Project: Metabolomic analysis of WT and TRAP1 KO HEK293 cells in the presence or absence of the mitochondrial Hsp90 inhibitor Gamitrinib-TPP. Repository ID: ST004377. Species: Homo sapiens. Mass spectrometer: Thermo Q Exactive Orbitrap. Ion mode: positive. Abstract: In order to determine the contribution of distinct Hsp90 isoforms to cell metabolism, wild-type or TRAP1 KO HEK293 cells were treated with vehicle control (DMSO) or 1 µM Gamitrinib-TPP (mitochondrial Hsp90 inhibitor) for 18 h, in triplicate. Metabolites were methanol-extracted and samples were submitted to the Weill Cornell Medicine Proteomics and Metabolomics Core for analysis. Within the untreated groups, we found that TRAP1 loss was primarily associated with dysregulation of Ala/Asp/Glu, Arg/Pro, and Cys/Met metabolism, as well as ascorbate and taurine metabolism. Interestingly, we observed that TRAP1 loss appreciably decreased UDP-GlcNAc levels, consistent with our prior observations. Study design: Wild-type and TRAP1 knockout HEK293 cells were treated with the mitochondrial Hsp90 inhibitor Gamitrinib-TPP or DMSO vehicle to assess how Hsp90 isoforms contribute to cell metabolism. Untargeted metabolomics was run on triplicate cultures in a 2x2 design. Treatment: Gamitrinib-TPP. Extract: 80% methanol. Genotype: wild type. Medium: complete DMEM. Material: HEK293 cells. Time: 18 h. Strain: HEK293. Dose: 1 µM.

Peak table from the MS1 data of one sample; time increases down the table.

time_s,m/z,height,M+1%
679,639.122,2.2e4,-
679,130.097,2.2e4,-
679,232.081,2.2e4,-
679,193.143,2.1e4,-
681,251.069,2.6e5,10
681,250.092,1.2e5,-
681,681.121,1.0e5,26
681,368.029,6.2e4,-
681,361.171,5.1e4,-
681,126.091,5.0e4,-
681,329.193,3.7e4,-
681,151.087,2.6e4,-
681,274.274,2.6e4,-
681,150.112,2.6e4,-
681,304.175,2.6e4,-
681,638.193,2.6e4,-
681,203.074,2.2e4,-
681,205.082,2.2e4,-
682,321.122,4.8e4,-
682,443.140,4.7e4,-
682,419.188,4.4e4,-
682,536.165,4.0e4,-
682,172.097,3.9e4,-
682,200.103,3.9e4,-
682,408.050,3.7e4,-
682,70.065,3.4e4,-
682,141.066,3.3e4,-
682,305.102,3.1e4,-
682,426.047,2.7e4,-
683,659.139,2.8e5,26
683,345.084,9.8e4,-
683,296.117,8.6e4,-
683,172.169,5.6e4,-
683,129.102,4.7e4,-
683,655.153,4.3e4,-
683,391.182,4.0e4,-
683,188.128,3.1e4,-
683,473.150,2.6e4,-
684,218.150,4.8e4,-
684,130.123,3.5e4,-
684,164.136,3.4e4,-
684,194.033,3.2e4,-
684,675.110,3.1e4,-
684,451.239,3.0e4,-
684,264.107,3.0e4,-
686,333.069,9.1e4,-
686,343.124,8.0e4,-
686,146.980,6.4e4,-
686,531.136,6.1e4,-
686,551.124,5.7e4,-
686,966.220,5.2e4,-
686,105.822,5.1e4,-
686,140.107,5.0e4,-
686,339.097,5.0e4,-
686,318.098,4.7e4,-
686,160.097,4.5e4,-
686,325.113,3.9e4,-
686,180.052,3.8e4,-
687,323.101,1.8e5,-
687,386.068,1.4e5,-
687,291.065,1.3e5,-
687,340.081,1.1e5,-
687,177.033,9.8e4,-
687,322.070,6.6e4,-
687,84.042,6.5e4,-
687,142.032,5.7e4,-
687,134.081,5.0e4,-
687,392.287,5.0e4,-
687,241.129,4.6e4,-
687,124.024,4.1e4,-
687,181.044,3.9e4,-
687,70.794,3.6e4,-
687,301.188,2.5e4,-
688,76.021,1.8e5,-
688,77.021,1.7e5,-
688,820.222,1.4e5,40
688,112.062,1.1e5,-
688,529.113,1.1e5,-
688,922.258,8.4e4,-
688,76.020,7.3e4,-
688,150.091,6.6e4,-
688,515.134,5.9e4,-
688,541.161,4.8e4,-
688,262.139,2.4e4,-
689,308.115,2.5e5,-
689,519.179,1.9e5,15
689,162.022,1.8e5,-
689,308.062,1.5e5,-
689,360.150,1.4e5,-
689,798.240,1.2e5,-
689,245.059,1.0e5,-
689,308.125,9.4e4,-
689,347.156,5.5e4,-
689,353.123,5.4e4,-
689,82.048,4.9e4,-
689,97.076,4.6e4,-
689,158.151,2.9e4,-
690,184.059,1.6e5,-
690,389.345,1.5e5,-
690,463.125,1.1e5,-
